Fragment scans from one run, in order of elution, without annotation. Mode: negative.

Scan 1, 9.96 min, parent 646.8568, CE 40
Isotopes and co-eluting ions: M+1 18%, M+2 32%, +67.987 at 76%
<pre>
mz 216.1927 intensity 100
mz 300.9709 intensity 25
mz 301.0084 intensity 21
mz 102.9561 intensity 17
mz 317.1636 intensity 12
mz 319.1924 intensity 12
mz 460.7626 intensity 11
</pre>

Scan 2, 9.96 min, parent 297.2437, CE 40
<pre>
mz 297.2434 intensity 100
mz 149.0088 intensity 38
mz 253.2535 intensity 23
mz 264.9847 intensity 18
mz 160.9748 intensity 14
mz 276.9948 intensity 10
mz 251.2404 intensity 9
mz 132.9821 intensity 9
mz 256.9866 intensity 8
mz 228.9908 intensity 6
</pre>

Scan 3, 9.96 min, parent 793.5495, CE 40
<pre>
mz 301.0029 intensity 100
mz 711.2161 intensity 35
mz 279.2359 intensity 20
mz 656.5573 intensity 20
mz 127.9351 intensity 20
mz 193.8394 intensity 19
mz 476.1543 intensity 17
mz 180.2199 intensity 16
mz 116.1581 intensity 16
</pre>

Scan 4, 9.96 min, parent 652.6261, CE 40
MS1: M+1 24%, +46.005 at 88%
<pre>
mz 652.6265 intensity 100
mz 300.9913 intensity 55
mz 394.3744 intensity 16
mz 80.9924 intensity 15
mz 353.3467 intensity 15
mz 519.6827 intensity 15
mz 211.7936 intensity 14
mz 207.8433 intensity 14
mz 637.5424 intensity 14
mz 121.8761 intensity 13
</pre>

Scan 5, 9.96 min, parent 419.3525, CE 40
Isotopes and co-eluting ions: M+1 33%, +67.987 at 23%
<pre>
mz 419.3545 intensity 100
mz 300.9956 intensity 9
mz 417.3417 intensity 3
mz 151.0756 intensity 2
mz 399.0048 intensity 2
mz 365.0830 intensity 2
mz 81.0335 intensity 1
mz 125.0398 intensity 1
mz 145.9404 intensity 1
</pre>

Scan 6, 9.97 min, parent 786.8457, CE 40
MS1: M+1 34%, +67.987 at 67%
<pre>
mz 300.9734 intensity 100
mz 301.0162 intensity 63
mz 710.8407 intensity 42
mz 459.0381 intensity 39
mz 710.9576 intensity 31
mz 321.1945 intensity 30
mz 580.5161 intensity 30
mz 281.2494 intensity 29
</pre>

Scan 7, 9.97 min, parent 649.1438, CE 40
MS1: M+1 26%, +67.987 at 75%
<pre>
mz 216.2005 intensity 100
mz 279.2367 intensity 38
mz 347.2251 intensity 29
mz 300.9819 intensity 27
mz 581.4638 intensity 16
mz 592.7369 intensity 12
mz 112.9852 intensity 12
mz 221.1031 intensity 11
</pre>

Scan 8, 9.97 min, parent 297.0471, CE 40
<pre>
mz 297.0473 intensity 100
mz 149.0085 intensity 44
mz 216.2331 intensity 35
mz 253.2536 intensity 23
mz 264.9845 intensity 22
mz 160.9775 intensity 18
mz 256.9883 intensity 15
mz 216.2598 intensity 15
mz 281.0210 intensity 14
mz 276.9926 intensity 10
</pre>

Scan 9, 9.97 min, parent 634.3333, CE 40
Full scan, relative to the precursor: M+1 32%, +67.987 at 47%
<pre>
mz 300.9790 intensity 100
mz 112.9853 intensity 51
mz 301.0340 intensity 45
mz 613.1578 intensity 40
mz 368.0834 intensity 38
mz 66.9100 intensity 36
mz 103.0245 intensity 36
mz 587.0590 intensity 35
mz 308.8264 intensity 34
</pre>

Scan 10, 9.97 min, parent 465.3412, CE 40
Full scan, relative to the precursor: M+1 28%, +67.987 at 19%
<pre>
mz 465.3410 intensity 100
mz 300.9916 intensity 11
mz 337.1901 intensity 9
mz 323.1727 intensity 5
mz 408.2522 intensity 3
mz 323.7426 intensity 2
mz 190.9927 intensity 2
</pre>

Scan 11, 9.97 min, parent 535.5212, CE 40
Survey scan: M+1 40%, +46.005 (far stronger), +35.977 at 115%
<pre>
mz 535.5209 intensity 100
mz 297.2910 intensity 69
mz 254.2492 intensity 11
mz 301.0048 intensity 7
mz 262.9947 intensity 3
mz 268.2671 intensity 3
mz 398.9711 intensity 3
mz 267.0244 intensity 2
mz 213.7488 intensity 2
mz 508.6988 intensity 2
</pre>

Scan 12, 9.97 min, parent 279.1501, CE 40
<pre>
mz 279.2330 intensity 100
mz 279.2004 intensity 4
mz 279.1842 intensity 3
mz 279.1396 intensity 1
mz 279.1646 intensity 1
</pre>

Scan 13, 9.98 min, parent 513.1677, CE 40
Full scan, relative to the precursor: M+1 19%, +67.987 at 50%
<pre>
mz 112.9844 intensity 100
mz 300.9980 intensity 50
mz 104.9536 intensity 50
mz 213.7681 intensity 47
mz 241.2203 intensity 43
mz 309.2085 intensity 36
mz 240.9324 intensity 35
mz 308.9179 intensity 19
mz 360.7073 intensity 13
mz 219.2464 intensity 12
</pre>

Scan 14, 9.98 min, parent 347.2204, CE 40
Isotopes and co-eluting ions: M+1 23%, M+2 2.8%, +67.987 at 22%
<pre>
mz 279.2329 intensity 100
mz 347.2203 intensity 56
</pre>

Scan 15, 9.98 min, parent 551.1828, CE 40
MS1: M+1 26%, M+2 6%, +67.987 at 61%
<pre>
mz 112.9843 intensity 100
mz 347.2199 intensity 65
mz 279.2326 intensity 46
mz 180.9721 intensity 12
mz 415.2066 intensity 7
mz 255.2317 intensity 7
mz 483.2799 intensity 6
mz 248.9645 intensity 5
mz 301.0094 intensity 4
mz 347.1768 intensity 3
</pre>

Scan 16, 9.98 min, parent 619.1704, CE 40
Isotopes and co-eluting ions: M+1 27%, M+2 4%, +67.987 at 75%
<pre>
mz 112.9844 intensity 100
mz 347.2195 intensity 41
mz 301.0039 intensity 32
mz 279.2370 intensity 31
mz 180.9739 intensity 15
mz 248.9625 intensity 11
mz 415.2079 intensity 9
mz 286.0381 intensity 7
mz 483.1949 intensity 7
mz 219.2419 intensity 6
</pre>

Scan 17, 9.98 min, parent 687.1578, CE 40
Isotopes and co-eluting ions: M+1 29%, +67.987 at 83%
<pre>
mz 112.9844 intensity 100
mz 279.2369 intensity 37
mz 347.2257 intensity 36
mz 300.9872 intensity 28
mz 281.2529 intensity 24
mz 415.2128 intensity 22
mz 248.9618 intensity 19
mz 180.9748 intensity 17
mz 483.1983 intensity 16
mz 59.0130 intensity 13
</pre>

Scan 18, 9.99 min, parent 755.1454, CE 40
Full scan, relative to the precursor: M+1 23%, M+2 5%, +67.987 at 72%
<pre>
mz 279.2331 intensity 100
mz 78.9579 intensity 52
mz 152.9951 intensity 47
mz 112.9844 intensity 29
mz 300.9880 intensity 25
mz 255.2346 intensity 13
mz 280.2390 intensity 12
mz 483.2068 intensity 10
mz 347.2233 intensity 9
mz 248.9637 intensity 8
</pre>

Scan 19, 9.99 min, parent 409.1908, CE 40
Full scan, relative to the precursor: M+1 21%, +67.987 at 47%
<pre>
mz 409.1886 intensity 100
mz 152.9949 intensity 47
mz 78.9578 intensity 22
mz 160.9757 intensity 15
mz 118.9652 intensity 9
mz 361.1698 intensity 5
mz 279.2323 intensity 5
mz 381.1959 intensity 5
mz 300.9870 intensity 5
mz 379.1808 intensity 5
</pre>

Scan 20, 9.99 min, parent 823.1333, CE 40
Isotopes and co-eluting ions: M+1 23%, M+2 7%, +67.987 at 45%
<pre>
mz 301.0086 intensity 100
mz 300.9664 intensity 42
mz 112.9856 intensity 34
mz 710.2479 intensity 29
mz 656.3938 intensity 22
mz 447.5333 intensity 21
mz 357.8710 intensity 20
mz 290.8609 intensity 19
mz 518.1136 intensity 19
mz 460.1154 intensity 19
</pre>

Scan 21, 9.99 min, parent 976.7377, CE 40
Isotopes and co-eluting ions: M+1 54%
<pre>
mz 279.2330 intensity 100
mz 976.7399 intensity 68
mz 255.2331 intensity 41
mz 78.9580 intensity 18
mz 300.9913 intensity 16
mz 152.9966 intensity 6
mz 807.6835 intensity 4
mz 309.1046 intensity 4
mz 373.8857 intensity 3
mz 235.2318 intensity 3
</pre>

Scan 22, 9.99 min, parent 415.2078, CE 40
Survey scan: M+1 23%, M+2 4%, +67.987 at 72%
<pre>
mz 347.2203 intensity 100
mz 279.2328 intensity 91
mz 112.9845 intensity 54
mz 213.9509 intensity 15
mz 279.2010 intensity 3
mz 152.9965 intensity 3
mz 347.1761 intensity 3
mz 213.9308 intensity 2
mz 300.9718 intensity 2
mz 301.0118 intensity 2
</pre>

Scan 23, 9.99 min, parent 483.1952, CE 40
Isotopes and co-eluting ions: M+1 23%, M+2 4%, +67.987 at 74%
<pre>
mz 347.2205 intensity 100
mz 112.9845 intensity 84
mz 255.2329 intensity 82
mz 279.2330 intensity 77
mz 152.9948 intensity 26
mz 78.9580 intensity 8
mz 301.0064 intensity 8
mz 180.9728 intensity 7
mz 227.0359 intensity 4
mz 415.2148 intensity 3
</pre>

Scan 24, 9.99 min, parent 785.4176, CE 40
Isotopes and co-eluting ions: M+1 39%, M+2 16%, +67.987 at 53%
<pre>
mz 347.2203 intensity 100
mz 279.2332 intensity 93
mz 112.9845 intensity 47
mz 301.0063 intensity 31
mz 581.4667 intensity 17
mz 300.9624 intensity 13
mz 710.4602 intensity 12
mz 415.2149 intensity 11
mz 528.8300 intensity 6
mz 254.2562 intensity 5
</pre>

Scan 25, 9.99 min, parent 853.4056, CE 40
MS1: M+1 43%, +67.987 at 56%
<pre>
mz 300.9983 intensity 100
mz 279.2365 intensity 91
mz 347.2234 intensity 54
mz 112.9849 intensity 52
mz 440.1455 intensity 31
mz 731.7613 intensity 27
mz 375.1204 intensity 24
mz 180.0172 intensity 23
mz 375.2456 intensity 20
</pre>

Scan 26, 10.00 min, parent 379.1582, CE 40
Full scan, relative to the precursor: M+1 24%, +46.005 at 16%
<pre>
mz 379.1585 intensity 100
mz 116.9275 intensity 83
mz 99.9247 intensity 63
mz 174.9554 intensity 39
mz 115.9197 intensity 27
mz 146.9601 intensity 19
mz 242.9434 intensity 9
mz 214.1353 intensity 7
mz 100.9324 intensity 7
mz 214.1617 intensity 6
</pre>

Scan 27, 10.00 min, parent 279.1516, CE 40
<pre>
mz 279.2328 intensity 100
mz 279.1989 intensity 3
mz 279.1837 intensity 2
mz 279.1632 intensity 1
</pre>

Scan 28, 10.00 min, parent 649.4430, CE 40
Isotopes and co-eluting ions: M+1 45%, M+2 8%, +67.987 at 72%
<pre>
mz 279.2330 intensity 100
mz 347.2206 intensity 79
mz 581.4547 intensity 37
mz 300.9956 intensity 16
mz 279.2014 intensity 5
mz 366.8878 intensity 2
mz 234.9665 intensity 2
mz 61.8970 intensity 2
mz 118.8512 intensity 2
mz 173.9676 intensity 2
</pre>

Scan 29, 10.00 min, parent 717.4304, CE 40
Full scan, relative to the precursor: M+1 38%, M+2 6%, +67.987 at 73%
<pre>
mz 279.2330 intensity 100
mz 347.2202 intensity 99
mz 581.4510 intensity 26
mz 301.0074 intensity 23
mz 112.9844 intensity 21
mz 256.2366 intensity 15
mz 255.2367 intensity 14
mz 152.9970 intensity 13
mz 78.9588 intensity 12
mz 711.9811 intensity 10
</pre>

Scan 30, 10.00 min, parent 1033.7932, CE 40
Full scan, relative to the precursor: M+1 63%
<pre>
mz 279.2329 intensity 100
mz 300.9883 intensity 29
mz 255.2326 intensity 20
mz 711.8641 intensity 7
mz 301.0363 intensity 6
mz 712.0475 intensity 5
mz 991.6512 intensity 5
mz 300.9393 intensity 4
mz 508.5231 intensity 4
mz 371.1183 intensity 4
</pre>

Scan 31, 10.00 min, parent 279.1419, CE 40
<pre>
mz 216.1582 intensity 100
</pre>

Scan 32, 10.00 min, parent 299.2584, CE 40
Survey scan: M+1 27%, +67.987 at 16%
<pre>
mz 299.2594 intensity 100
mz 59.0127 intensity 62
mz 253.2534 intensity 6
mz 282.9994 intensity 5
mz 256.0410 intensity 4
mz 79.9568 intensity 4
mz 259.0023 intensity 3
mz 278.9876 intensity 3
mz 150.9889 intensity 2
mz 238.9936 intensity 2
</pre>

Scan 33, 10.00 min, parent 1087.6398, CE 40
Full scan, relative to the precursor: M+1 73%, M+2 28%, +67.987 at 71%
<pre>
mz 279.2337 intensity 100
mz 347.2213 intensity 62
mz 581.4536 intensity 36
mz 300.9930 intensity 25
mz 112.9850 intensity 15
mz 613.7298 intensity 9
</pre>

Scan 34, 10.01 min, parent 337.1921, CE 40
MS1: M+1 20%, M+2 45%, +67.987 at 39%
<pre>
mz 337.1922 intensity 100
mz 279.2330 intensity 31
mz 300.9931 intensity 11
mz 96.9589 intensity 6
mz 175.0001 intensity 2
mz 280.2142 intensity 2
mz 316.9928 intensity 1
</pre>

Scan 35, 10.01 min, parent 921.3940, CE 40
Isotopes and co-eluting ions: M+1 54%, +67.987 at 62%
<pre>
mz 300.9908 intensity 100
mz 709.4851 intensity 26
mz 112.9848 intensity 25
mz 301.0491 intensity 23
mz 455.3787 intensity 22
mz 330.2895 intensity 20
mz 710.1612 intensity 20
mz 300.9274 intensity 20
</pre>

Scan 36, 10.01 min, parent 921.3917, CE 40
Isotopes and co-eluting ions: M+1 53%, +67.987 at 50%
<pre>
mz 300.9876 intensity 100
mz 279.2355 intensity 33
mz 112.9852 intensity 25
mz 347.2223 intensity 22
mz 710.0448 intensity 21
mz 138.9609 intensity 15
mz 593.5085 intensity 14
mz 149.8717 intensity 14
</pre>

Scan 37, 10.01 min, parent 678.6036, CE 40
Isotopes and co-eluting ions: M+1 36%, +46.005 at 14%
<pre>
mz 678.6058 intensity 100
mz 213.9704 intensity 79
mz 335.3326 intensity 33
mz 381.3433 intensity 18
mz 301.0097 intensity 11
mz 300.9696 intensity 8
mz 253.2208 intensity 7
mz 424.3891 intensity 6
mz 603.4260 intensity 5
mz 390.3112 intensity 5
</pre>

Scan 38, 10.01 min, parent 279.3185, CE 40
<pre>
mz 279.2330 intensity 100
mz 279.2005 intensity 3
mz 279.1839 intensity 3
mz 279.1629 intensity 1
</pre>

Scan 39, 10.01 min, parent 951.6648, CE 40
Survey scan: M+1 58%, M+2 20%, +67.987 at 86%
<pre>
mz 279.2329 intensity 100
mz 581.4561 intensity 61
mz 347.2207 intensity 47
mz 300.9793 intensity 25
mz 714.5395 intensity 7
mz 279.2011 intensity 4
mz 301.0218 intensity 4
mz 197.0347 intensity 2
mz 211.0923 intensity 2
mz 200.7725 intensity 2
</pre>

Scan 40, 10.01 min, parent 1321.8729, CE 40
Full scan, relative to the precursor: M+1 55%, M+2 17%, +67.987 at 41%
<pre>
mz 279.2327 intensity 100
mz 581.4550 intensity 69
mz 300.9931 intensity 41
mz 347.2208 intensity 31
mz 883.6830 intensity 12
mz 649.4487 intensity 10
mz 951.6659 intensity 9
mz 714.7510 intensity 8
mz 300.9400 intensity 7
mz 714.5702 intensity 6
</pre>

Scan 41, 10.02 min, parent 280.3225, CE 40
<pre>
mz 280.2361 intensity 100
mz 280.2024 intensity 4
mz 280.1856 intensity 2
mz 280.1436 intensity 1
mz 280.2842 intensity 1
mz 280.1681 intensity 1
</pre>

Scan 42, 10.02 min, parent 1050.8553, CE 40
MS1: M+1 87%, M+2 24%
<pre>
mz 301.0091 intensity 100
mz 770.6287 intensity 66
mz 300.9561 intensity 38
mz 307.3817 intensity 32
mz 711.2584 intensity 29
mz 384.6883 intensity 26
mz 107.9513 intensity 25
</pre>

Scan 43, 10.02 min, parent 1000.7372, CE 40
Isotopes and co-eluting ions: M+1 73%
<pre>
mz 279.2330 intensity 100
mz 1000.7386 intensity 70
mz 216.8911 intensity 15
mz 78.9578 intensity 13
mz 152.9954 intensity 4
mz 300.9755 intensity 4
mz 279.3098 intensity 2
mz 176.0794 intensity 2
</pre>

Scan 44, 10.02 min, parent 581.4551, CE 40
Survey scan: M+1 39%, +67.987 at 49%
<pre>
mz 279.2330 intensity 100
mz 581.4556 intensity 68
mz 300.9875 intensity 5
</pre>

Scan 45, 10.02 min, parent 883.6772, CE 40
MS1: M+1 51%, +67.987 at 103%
<pre>
mz 279.2328 intensity 100
mz 581.4564 intensity 93
mz 300.9898 intensity 37
mz 711.3824 intensity 11
mz 279.2009 intensity 5
mz 687.6142 intensity 5
mz 245.9432 intensity 5
mz 185.7843 intensity 4
mz 91.1257 intensity 4
mz 240.0080 intensity 3
</pre>

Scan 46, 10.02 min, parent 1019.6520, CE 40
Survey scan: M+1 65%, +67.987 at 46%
<pre>
mz 279.2325 intensity 100
mz 581.4549 intensity 59
mz 347.2200 intensity 59
mz 300.9804 intensity 40
mz 112.9855 intensity 8
mz 714.1481 intensity 7
mz 714.0151 intensity 7
mz 649.4515 intensity 5
mz 270.9598 intensity 4
</pre>

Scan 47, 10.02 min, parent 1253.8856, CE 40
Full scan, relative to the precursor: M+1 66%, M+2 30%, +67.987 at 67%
<pre>
mz 279.2331 intensity 100
mz 581.4556 intensity 74
mz 347.2209 intensity 25
mz 300.9797 intensity 20
mz 883.6757 intensity 8
mz 713.1878 intensity 6
mz 301.0219 intensity 4
mz 279.2689 intensity 3
mz 864.1348 intensity 3
mz 252.0763 intensity 2
</pre>

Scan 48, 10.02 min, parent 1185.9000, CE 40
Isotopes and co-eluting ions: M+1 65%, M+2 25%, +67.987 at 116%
<pre>
mz 581.4551 intensity 100
mz 279.2332 intensity 79
mz 300.9984 intensity 12
mz 883.6887 intensity 4
mz 711.1923 intensity 3
mz 516.5855 intensity 2
mz 204.7940 intensity 2
mz 814.7911 intensity 2
</pre>

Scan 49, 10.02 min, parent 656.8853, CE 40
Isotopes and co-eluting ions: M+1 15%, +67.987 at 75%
<pre>
mz 300.9883 intensity 100
mz 248.9644 intensity 20
mz 354.3097 intensity 17
mz 452.0048 intensity 15
mz 621.7466 intensity 13
mz 255.2353 intensity 13
mz 378.3648 intensity 12
mz 119.8781 intensity 12
</pre>

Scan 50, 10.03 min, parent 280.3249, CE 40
<pre>
mz 280.2361 intensity 100
mz 280.2025 intensity 4
mz 280.1874 intensity 3
mz 280.2778 intensity 1
mz 280.1456 intensity 1
mz 280.1675 intensity 1
</pre>

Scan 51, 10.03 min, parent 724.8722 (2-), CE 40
<pre>
mz 300.9770 intensity 100
mz 225.0072 intensity 66
mz 112.9841 intensity 38
mz 316.9495 intensity 37
mz 279.2318 intensity 27
mz 164.9852 intensity 26
mz 217.2034 intensity 24
mz 678.6004 intensity 21
mz 709.6389 intensity 20
mz 280.2351 intensity 20
</pre>

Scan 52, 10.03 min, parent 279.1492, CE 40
<pre>
mz 279.2327 intensity 100
mz 279.1996 intensity 3
mz 279.1833 intensity 2
mz 279.1633 intensity 2
</pre>

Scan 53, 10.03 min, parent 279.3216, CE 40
<pre>
mz 279.2330 intensity 100
mz 279.2005 intensity 3
mz 279.1841 intensity 3
mz 279.1631 intensity 1
</pre>

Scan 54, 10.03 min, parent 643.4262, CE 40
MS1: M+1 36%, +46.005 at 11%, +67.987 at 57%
<pre>
mz 643.4243 intensity 100
mz 279.2332 intensity 18
mz 300.9802 intensity 12
mz 99.9245 intensity 11
mz 100.9249 intensity 4
mz 363.1591 intensity 3
mz 362.1560 intensity 3
mz 257.9470 intensity 3
mz 209.9717 intensity 3
mz 456.4932 intensity 2
</pre>

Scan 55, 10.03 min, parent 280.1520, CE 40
<pre>
mz 280.2364 intensity 100
mz 280.2017 intensity 3
mz 280.1849 intensity 2
mz 280.1671 intensity 1
</pre>

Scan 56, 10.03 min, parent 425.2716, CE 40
<pre>
mz 96.9589 intensity 100
mz 219.0661 intensity 32
mz 220.0738 intensity 30
mz 214.8934 intensity 30
mz 205.0505 intensity 27
mz 381.1720 intensity 17
mz 214.9198 intensity 15
mz 279.2376 intensity 14
mz 288.1409 intensity 13
mz 79.9567 intensity 11
</pre>

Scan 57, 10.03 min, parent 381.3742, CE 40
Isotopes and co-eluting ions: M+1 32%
<pre>
mz 381.3785 intensity 100
mz 96.9588 intensity 13
mz 214.9082 intensity 11
mz 335.3350 intensity 11
mz 300.9916 intensity 8
mz 214.8699 intensity 7
mz 118.9261 intensity 7
mz 116.9282 intensity 6
mz 117.9281 intensity 6
mz 149.0966 intensity 5
</pre>

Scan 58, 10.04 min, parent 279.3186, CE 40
<pre>
mz 279.2329 intensity 100
mz 279.1998 intensity 3
mz 279.1828 intensity 2
mz 279.1633 intensity 1
</pre>

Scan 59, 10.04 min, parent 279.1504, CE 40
<pre>
mz 279.2329 intensity 100
mz 279.2001 intensity 4
mz 279.1844 intensity 3
mz 279.1643 intensity 1
mz 279.1407 intensity 1
</pre>

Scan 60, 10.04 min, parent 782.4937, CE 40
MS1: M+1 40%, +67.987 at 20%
<pre>
mz 300.9809 intensity 100
mz 255.2365 intensity 71
mz 714.5181 intensity 45
mz 78.9585 intensity 39
mz 301.0345 intensity 33
mz 230.8124 intensity 30
mz 154.1038 intensity 29
mz 64.9723 intensity 29
mz 123.9036 intensity 28
</pre>

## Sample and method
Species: Triticum aestivum
Instrument: Thermo Q Exactive HF-X Orbitrap
Preparation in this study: Grains (100 mg) ground in liquid nitrogen, extracted with 80% methanol, diluted to 53% methanol. Hypersil Gold C18 column, 12-min gradient, Q Exactive HF-X, positive and negative polarity.
Sample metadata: extract: 80% methanol; material: grain; strain: Zhoumai 22; method: negative polarity, C18; sample source: wheat grains
Data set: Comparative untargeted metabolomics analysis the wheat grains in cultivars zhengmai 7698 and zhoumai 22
